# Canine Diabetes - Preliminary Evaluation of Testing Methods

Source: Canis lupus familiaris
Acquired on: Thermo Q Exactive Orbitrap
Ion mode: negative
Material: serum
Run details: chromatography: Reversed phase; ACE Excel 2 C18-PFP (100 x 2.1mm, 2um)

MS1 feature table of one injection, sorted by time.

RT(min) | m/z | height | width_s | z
0.80 | 220.032 | 1.3e5 | 2 | -
0.80 | 211.957 | 1.1e5 | 2 | -
0.80 | 202.005 | 1.0e5 | 2 | -
0.81 | 97.004 | 5.4e5 | 5 | -
0.81 | 214.996 | 3.3e5 | 2 | -
0.81 | 214.039 | 1.5e5 | 2 | -
0.81 | 398.094 | 1.4e5 | 3 | -
0.81 | 206.067 | 6.9e5 | 3 | 1
0.81 | 140.010 | 2.6e5 | 3 | -
0.81 | 263.980 | 2.0e5 | 4 | -
0.81 | 310.078 | 1.5e5 | 3 | -
0.81 | 216.992 | 1.1e5 | 2 | -
0.81 | 135.070 | 9.6e4 | 2 | -
0.82 | 300.039 | 2.4e5 | 3 | -
0.82 | 228.064 | 2.0e5 | 2 | -
0.82 | 310.115 | 1.2e5 | 1 | -
0.82 | 178.040 | 1.1e5 | 2 | -
0.82 | 213.985 | 1.1e5 | 4 | -
0.82 | 140.913 | 9.9e4 | 2 | -
0.82 | 72.992 | 5.5e5 | 48 | -
0.82 | 253.057 | 3.2e5 | 3 | -
0.82 | 175.072 | 2.8e5 | 3 | -
0.82 | 88.964 | 1.6e5 | 2 | -
0.82 | 170.057 | 9.0e4 | 2 | -
0.82 | 360.024 | 8.6e4 | 2 | -
0.82 | 319.028 | 8.5e4 | 2 | -
0.82 | 297.046 | 5.3e5 | 3 | 1
0.82 | 184.074 | 4.7e5 | 2 | -
0.82 | 194.103 | 3.6e5 | 2 | -
0.82 | 189.088 | 2.3e5 | 2 | -
0.82 | 163.061 | 2.3e5 | 3 | -
0.82 | 186.071 | 1.6e5 | 2 | -
0.82 | 226.056 | 1.6e5 | 2 | -
0.82 | 198.008 | 1.2e5 | 2 | -
0.82 | 326.091 | 1.2e5 | 3 | -
0.82 | 286.955 | 1.2e5 | 3 | -
0.82 | 205.035 | 1.1e5 | 3 | -
0.83 | 253.020 | 1.7e5 | 3 | -
0.83 | 136.863 | 1.0e5 | 9 | -
0.83 | 84.951 | 4.6e5 | 3 | -
0.83 | 114.020 | 3.8e5 | 3 | -
0.83 | 235.010 | 3.6e5 | 3 | -
0.83 | 137.986 | 2.1e5 | 3 | -
0.83 | 173.007 | 8.7e4 | 3 | -
0.83 | 152.986 | 2.1e5 | 3 | -
0.83 | 340.974 | 1.7e5 | 4 | -
0.83 | 387.078 | 1.1e5 | 4 | -
0.83 | 216.010 | 9.7e4 | 2 | -
0.83 | 162.977 | 9.5e4 | 2 | -
0.84 | 75.008 | 5.2e5 | 1 | -
0.84 | 273.120 | 3.5e5 | 2 | 1
0.84 | 318.992 | 3.3e5 | 4 | 1
0.84 | 210.008 | 1.7e5 | 3 | -
0.84 | 281.051 | 1.5e5 | 3 | -
0.84 | 131.010 | 1.4e5 | 3 | -
0.84 | 189.989 | 1.0e5 | 2 | -
0.84 | 222.953 | 9.1e4 | 2 | -
0.84 | 168.935 | 9.1e4 | 2 | -
0.84 | 211.028 | 2.2e5 | 3 | -
0.84 | 369.067 | 2.1e5 | 7 | 1
0.84 | 178.884 | 2.1e5 | 8 | -
0.84 | 89.010 | 1.7e5 | 12 | -
0.84 | 166.924 | 1.4e5 | 5 | -
0.84 | 334.956 | 1.0e5 | 4 | -
0.84 | 290.967 | 9.7e4 | 3 | -
0.84 | 164.927 | 4.2e5 | 7 | -
0.84 | 127.051 | 2.4e5 | 3 | -
0.84 | 100.040 | 1.6e5 | 3 | -
0.84 | 304.982 | 1.5e5 | 3 | -
0.84 | 114.056 | 1.2e5 | 3 | -
0.84 | 239.041 | 9.4e4 | 2 | -
0.84 | 326.963 | 8.7e4 | 3 | -
0.85 | 261.042 | 2.3e5 | 3 | -
0.85 | 88.899 | 1.0e5 | 3 | -
0.85 | 312.943 | 3.4e5 | 9 | -
0.85 | 296.098 | 1.8e5 | 3 | -
0.85 | 239.077 | 1.7e5 | 2 | -
0.85 | 89.075 | 1.5e5 | 2 | -
0.85 | 329.073 | 1.4e5 | 3 | -
0.85 | 259.986 | 8.7e4 | 3 | -
0.86 | 223.024 | 5.3e5 | 2 | 1
0.86 | 277.042 | 4.7e5 | 2 | 1
0.86 | 203.067 | 1.4e5 | 3 | -
0.86 | 181.072 | 1.3e5 | 3 | -
0.86 | 271.009 | 1.3e5 | 2 | -
0.86 | 171.043 | 1.2e5 | 3 | -
0.86 | 204.099 | 1.0e5 | 2 | -
0.86 | 219.098 | 1.0e5 | 2 | -
0.86 | 386.089 | 9.1e4 | 2 | -
0.86 | 88.901 | 9.0e4 | 2 | -
0.86 | 115.040 | 8.9e4 | 7 | -
0.86 | 345.061 | 1.1e5 | 2 | -
0.86 | 323.073 | 5.2e5 | 3 | 1
0.86 | 431.104 | 2.4e5 | 3 | 1
0.86 | 317.039 | 2.3e5 | 2 | -
0.86 | 208.917 | 1.2e5 | 6 | -
0.86 | 132.967 | 1.2e5 | 2 | -
0.86 | 143.046 | 1.2e5 | 3 | -
0.86 | 142.996 | 1.1e5 | 2 | -
0.87 | 145.008 | 1.1e5 | 2 | -
0.87 | 233.025 | 8.8e4 | 2 | -
0.87 | 233.078 | 4.6e5 | 3 | 1
0.87 | 387.114 | 2.9e5 | 2 | 1
0.87 | 194.997 | 2.5e5 | 3 | -
0.87 | 377.085 | 2.5e5 | 3 | 1
0.87 | 159.077 | 2.4e5 | 2 | -
0.87 | 347.075 | 8.6e4 | 5 | -
0.87 | 197.808 | 2.4e5 | 2 | -
0.87 | 195.811 | 1.8e5 | 2 | -
0.87 | 199.805 | 1.0e5 | 2 | -
0.87 | 146.010 | 9.6e4 | 6 | -
0.88 | 287.052 | 2.1e5 | 3 | 1
0.88 | 276.066 | 1.7e5 | 2 | 1
0.88 | 216.992 | 8.5e4 | 2 | -
0.89 | 159.041 | 1.9e5 | 4 | -
0.89 | 177.004 | 1.2e5 | 3 | -
0.89 | 134.028 | 9.7e4 | 2 | -
0.89 | 166.039 | 6.9e5 | 2 | 1
0.89 | 198.050 | 6.8e5 | 2 | 1
0.89 | 188.021 | 4.3e5 | 2 | -
0.89 | 133.081 | 3.8e5 | 2 | -
0.89 | 160.062 | 2.9e5 | 2 | 1
0.89 | 190.018 | 1.7e5 | 2 | -
0.89 | 261.131 | 1.3e5 | 2 | -
0.89 | 297.108 | 1.3e5 | 2 | -
0.89 | 283.114 | 1.2e5 | 2 | -
0.89 | 91.059 | 1.1e5 | 2 | -
0.89 | 242.039 | 2.3e5 | 2 | -
0.89 | 150.023 | 1.6e5 | 3 | -
0.89 | 88.966 | 1.6e5 | 6 | -
0.89 | 186.955 | 1.3e5 | 3 | -
0.89 | 267.072 | 1.3e5 | 4 | -
0.89 | 310.053 | 9.9e4 | 3 | -
0.90 | 220.057 | 1.2e5 | 2 | 1
0.90 | 364.100 | 1.2e5 | 3 | -
0.90 | 92.928 | 2.5e5 | 3 | -
0.90 | 260.020 | 1.5e5 | 3 | -
0.91 | 149.003 | 2.0e5 | 3 | -
0.91 | 243.028 | 1.3e5 | 2 | -
0.91 | 132.995 | 1.0e5 | 5 | -
0.92 | 130.999 | 1.1e5 | 3 | -
0.92 | 83.013 | 1.0e5 | 22 | -
0.92 | 380.083 | 9.9e4 | 3 | -
0.92 | 188.104 | 4.9e5 | 3 | -
0.92 | 148.029 | 2.2e5 | 2 | -
0.92 | 291.058 | 2.2e5 | 2 | -
0.92 | 152.978 | 1.4e5 | 2 | -
0.92 | 290.088 | 1.3e5 | 4 | 1
0.92 | 114.031 | 8.5e4 | 2 | -
0.92 | 112.052 | 3.9e5 | 2 | -
0.92 | 138.056 | 3.5e5 | 3 | 1
0.92 | 291.167 | 9.2e4 | 2 | -
0.93 | 189.088 | 1.6e5 | 2 | -
0.93 | 170.991 | 8.7e4 | 3 | -
0.94 | 264.109 | 3.3e5 | 2 | 1
0.94 | 357.180 | 9.6e4 | 2 | -
0.94 | 208.986 | 3.1e5 | 2 | 1
0.94 | 368.083 | 1.3e5 | 2 | -
0.94 | 99.009 | 1.3e5 | 6 | -
0.94 | 126.031 | 1.3e5 | 3 | -
0.94 | 264.062 | 8.9e4 | 2 | -
0.94 | 226.996 | 4.2e5 | 3 | 1
0.94 | 258.064 | 4.0e5 | 3 | -
0.94 | 348.059 | 1.7e5 | 3 | 1
0.94 | 274.091 | 1.6e5 | 3 | -
0.94 | 142.999 | 1.2e5 | 2 | -
0.95 | 501.194 | 3.7e5 | 2 | 1
0.95 | 362.070 | 2.1e5 | 3 | 1
0.95 | 367.208 | 8.8e4 | 1 | -
0.95 | 281.015 | 3.9e5 | 2 | 1
0.95 | 327.123 | 2.0e5 | 2 | 1
0.95 | 161.009 | 1.8e5 | 5 | -
0.95 | 417.118 | 1.4e5 | 2 | 1
0.95 | 79.957 | 1.1e5 | 1 | -
0.95 | 280.140 | 1.9e5 | 2 | -
0.96 | 334.198 | 4.2e5 | 2 | 1
0.96 | 277.995 | 2.2e5 | 3 | -
0.96 | 311.062 | 1.1e5 | 2 | -
0.96 | 217.046 | 9.9e4 | 4 | -
0.96 | 194.049 | 3.3e5 | 2 | 1
0.96 | 247.063 | 1.3e5 | 3 | -
0.96 | 229.083 | 8.5e4 | 2 | -
0.96 | 211.067 | 2.1e5 | 3 | -
0.96 | 151.007 | 1.5e5 | 3 | -
0.96 | 347.193 | 1.4e5 | 2 | 1
0.96 | 217.083 | 1.3e5 | 3 | -
0.97 | 241.081 | 6.9e5 | 3 | 1
0.97 | 231.052 | 3.1e5 | 3 | 1
0.97 | 176.994 | 1.1e5 | 3 | -
0.97 | 369.175 | 9.2e4 | 2 | 1
0.97 | 174.090 | 8.7e4 | 3 | -
0.97 | 253.034 | 1.4e5 | 2 | -
0.97 | 303.051 | 1.4e5 | 3 | 1
0.97 | 102.019 | 4.3e5 | 3 | -
0.97 | 285.070 | 2.9e5 | 3 | -
0.97 | 187.022 | 1.8e5 | 4 | -
0.97 | 263.088 | 1.6e5 | 3 | -
0.97 | 171.077 | 9.2e4 | 3 | -
0.98 | 124.007 | 3.0e5 | 3 | -
0.98 | 307.053 | 1.9e5 | 2 | -
